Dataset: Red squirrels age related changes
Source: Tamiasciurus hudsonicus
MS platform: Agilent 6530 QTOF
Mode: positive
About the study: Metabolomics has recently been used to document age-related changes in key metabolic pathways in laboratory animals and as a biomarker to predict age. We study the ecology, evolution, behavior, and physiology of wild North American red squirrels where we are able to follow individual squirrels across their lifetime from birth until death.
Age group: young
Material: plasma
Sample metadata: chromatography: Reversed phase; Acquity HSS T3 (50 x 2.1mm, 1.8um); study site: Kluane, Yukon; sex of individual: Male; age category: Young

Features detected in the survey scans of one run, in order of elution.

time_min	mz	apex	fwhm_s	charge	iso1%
23.59	144.969	3.7e3	11	-	-
23.59	717.557	3.6e3	6	1	66
23.59	97.969	3.3e3	56	-	-
23.59	546.361	2.7e3	21	-	-
23.59	420.774	2.1e3	5	-	-
23.60	824.579	5.1e3	7	1	61
23.60	912.606	4.3e3	4	1	58
23.60	826.593	3.2e3	16	1	51
23.60	373.263	2.4e3	3	-	-
23.61	445.368	1.2e4	4	1	31
23.61	707.568	6.1e3	4	1	48
23.61	756.561	5.9e3	4	1	56
23.61	723.508	4.1e3	4	-	-
23.61	167.069	3.3e3	36	-	-
23.61	729.565	3.2e3	4	1	50
23.61	64.016	3.1e3	29	-	-
23.61	272.948	2.9e3	14	-	-
23.61	734.576	2.5e3	3	1	51
23.61	161.973	2.4e3	9	-	-
23.61	304.944	2.4e3	7	-	-
23.62	724.528	3.5e3	4	1	52
23.62	880.753	2.2e3	9	-	-
23.63	595.420	3.9e3	3	1	41
23.63	801.677	3.0e3	3	-	-
23.64	101.965	9.2e3	57	-	-
23.64	129.978	3.4e3	41	-	-
23.64	878.756	2.5e3	10	-	-
23.64	182.631	2.3e3	3	-	-
23.64	655.491	2.3e3	6	1	56
23.64	567.372	6.9e3	4	1	38
23.64	425.341	5.9e3	3	-	-
23.64	362.341	4.0e3	3	-	-
23.64	158.999	2.7e3	34	-	-
23.64	181.125	2.4e3	3	-	-
23.64	385.345	2.3e3	3	-	-
23.64	323.290	2.2e3	4	-	-
23.65	340.357	4.7e3	3	-	-
23.65	139.983	3.5e3	20	-	-
23.65	305.018	2.8e3	43	-	-
23.66	174.958	9.6e3	31	-	-
23.66	864.576	4.3e3	5	-	-
23.66	386.751	4.1e3	4	2	50
23.66	366.236	2.9e3	4	-	-
23.66	146.958	2.7e3	27	-	-
23.66	755.491	2.6e3	4	-	-
23.66	796.550	2.3e3	7	1	56
23.66	318.948	2.3e3	21	-	-
23.66	846.563	2.2e3	5	-	-
23.66	603.533	2.1e3	4	-	-
23.67	727.538	8.9e3	3	1	51
23.67	372.253	5.9e3	5	2	33
23.67	709.526	2.2e3	5	-	-
23.67	772.547	2.1e3	7	-	-
23.68	173.961	1.0e4	68	-	-
23.68	579.442	3.5e3	14	-	-
23.68	551.376	3.3e3	6	1	45
23.68	748.551	3.0e3	3	-	-
23.68	756.547	2.1e3	4	-	-
23.69	749.535	2.3e3	4	1	62
23.69	479.354	5.8e3	3	-	-
23.69	608.998	3.4e3	70	-	-
23.70	116.986	7.3e3	57	-	-
23.70	133.930	4.8e3	41	-	-
23.70	185.988	4.4e3	57	-	-
23.70	155.003	4.0e3	42	-	-
23.70	566.421	3.6e3	4	-	-
23.70	135.927	3.4e3	31	-	-
23.71	323.710	1.2e4	4	2	39
23.71	388.355	4.0e3	4	-	-
23.71	643.433	3.5e3	5	-	-
23.71	187.983	3.2e3	57	-	-
23.71	517.389	2.8e3	4	-	-
23.71	332.697	2.3e3	4	2	50
23.71	703.390	2.3e3	4	1	47
23.72	127.957	1.3e4	59	-	-
23.72	366.376	2.8e3	3	-	-
23.73	740.564	7.8e3	3	1	49
23.73	167.010	6.2e3	38	-	-
23.73	851.697	2.6e3	13	-	-
23.73	304.941	2.5e3	6	-	-
23.73	437.356	2.5e3	3	-	-
23.73	765.549	2.2e3	7	-	-
23.74	959.966	2.2e3	140	-	-
23.74	718.578	2.2e3	4	-	-
23.74	581.454	7.6e3	11	1	40
23.74	159.982	7.4e3	60	-	-
23.74	113.976	4.4e3	56	-	-
23.75	728.528	3.7e3	6	1	65
23.75	708.540	2.4e3	4	-	-
23.75	611.414	2.3e3	4	-	-
23.76	379.245	1.1e4	4	2	52
23.76	750.540	7.2e3	4	1	51
23.76	720.529	5.0e3	3	2	44
23.76	205.988	4.5e3	62	-	-
23.76	781.516	4.3e3	3	-	-
23.76	378.245	4.2e3	4	-	-
23.76	846.561	4.1e3	8	1	60
23.76	785.519	3.7e3	7	-	-
23.76	820.552	3.7e3	6	-	-
23.76	739.535	2.4e3	6	-	-
23.76	375.742	2.2e3	4	2	74
23.76	840.585	2.2e3	3	-	-
23.77	138.972	4.9e3	61	-	-
23.77	631.441	4.0e3	3	-	-
23.77	791.530	3.7e3	4	1	63
23.77	803.523	2.3e3	3	-	-
23.78	800.536	1.3e4	5	1	60
23.78	492.409	5.1e3	4	-	-
23.78	520.440	4.4e3	4	1	35
23.78	971.741	4.2e3	3	-	-
23.78	808.575	2.7e3	16	1	66
23.78	782.544	2.6e3	5	-	-
23.79	778.539	1.2e4	4	-	-
23.79	822.562	7.1e3	11	1	56
23.79	884.608	5.9e3	4	1	59
23.79	98.962	4.2e3	56	-	-
23.79	848.577	4.0e3	10	-	-
23.79	864.556	2.9e3	5	-	-
23.79	408.750	2.8e3	3	-	-
23.79	146.958	2.7e3	14	-	-
23.79	766.548	2.3e3	6	-	-
23.79	182.971	8.5e3	61	-	-
23.79	406.760	6.4e3	4	-	-
23.79	214.988	4.4e3	62	-	-
23.79	854.515	2.5e3	3	1	75
23.79	859.534	2.4e3	23	-	-
23.80	380.269	1.2e4	3	2	46
23.80	625.414	1.2e4	3	1	39
23.80	409.770	2.7e3	3	-	-
23.80	806.554	2.7e3	7	-	-
23.80	389.259	2.6e3	4	-	-
23.80	926.616	2.5e3	4	-	-
23.81	731.570	3.0e3	3	1	63
23.81	290.930	2.9e3	25	-	-
23.81	144.970	2.9e3	8	-	-
23.82	599.431	1.2e4	3	1	38
23.82	169.098	2.2e3	8	-	-
23.82	753.550	2.2e3	5	-	-
23.83	849.694	1.4e4	21	1	57
23.83	738.550	8.4e3	4	1	52
23.83	900.717	5.1e3	13	1	70
23.83	877.727	4.4e3	22	-	-
23.83	290.927	2.9e3	11	-	-
23.83	128.984	2.1e3	3	-	-
23.84	671.574	4.8e3	5	1	46
23.84	879.747	4.0e3	23	1	57
23.84	677.559	3.8e3	4	-	-
23.84	699.548	3.5e3	4	1	59
23.84	878.742	3.2e3	15	-	-
23.85	167.012	5.4e3	5	-	-
23.85	808.565	3.4e3	4	1	67
23.85	144.066	2.5e3	6	-	-
23.86	559.398	1.3e4	3	2	67
23.86	779.535	1.0e4	4	1	65
23.86	784.513	8.5e3	2	1	63
23.86	769.508	8.0e3	3	1	65
23.86	393.757	7.3e3	4	2	53
23.86	708.532	6.9e3	4	2	84
23.86	755.034	6.3e3	2	1	41
23.86	568.383	5.6e3	3	2	65
23.86	373.244	5.4e3	3	2	51
23.86	394.757	3.8e3	4	-	-
23.86	717.529	3.6e3	3	-	-
23.86	763.541	3.5e3	3	-	-
23.86	413.268	3.4e3	5	-	-
23.86	451.287	2.9e3	3	-	-
23.86	782.537	2.8e3	3	-	-
23.86	372.247	2.5e3	4	-	-
23.86	374.244	2.4e3	4	2	52
23.87	481.370	1.1e4	3	1	35
23.87	850.542	7.0e3	2	1	55
23.87	762.562	5.5e3	4	-	-
23.87	773.517	5.0e3	3	-	-
23.87	749.554	3.0e3	4	-	-
23.87	379.261	2.8e3	2	2	51
23.87	396.747	2.7e3	6	2	58
23.87	793.503	2.5e3	4	-	-
23.87	844.505	2.4e3	5	1	61
23.87	792.506	2.4e3	3	-	-
23.87	392.756	2.3e3	3	-	-
23.88	459.387	2.7e3	4	-	-
23.89	828.556	1.2e4	4	1	54
23.89	637.954	3.4e3	2	-	-
23.89	488.317	3.0e3	2	-	-
23.89	169.122	2.9e3	3	-	-
23.90	322.679	1.1e4	4	2	37
23.90	727.573	1.0e4	3	1	46
23.90	585.359	9.7e3	4	1	38
23.90	631.355	9.6e3	3	1	40
23.90	189.638	8.3e3	3	-	-
23.90	442.322	7.8e3	3	2	46
23.90	627.342	5.5e3	3	1	44
23.90	800.577	5.3e3	4	1	57
23.90	74.097	5.0e3	4	-	-
23.90	343.192	3.6e3	4	2	42
23.90	910.646	3.6e3	4	2	100
23.90	425.341	3.4e3	4	-	-
23.90	786.590	3.3e3	9	-	-
23.90	676.527	3.3e3	4	-	-
23.90	647.334	2.9e3	5	-	-
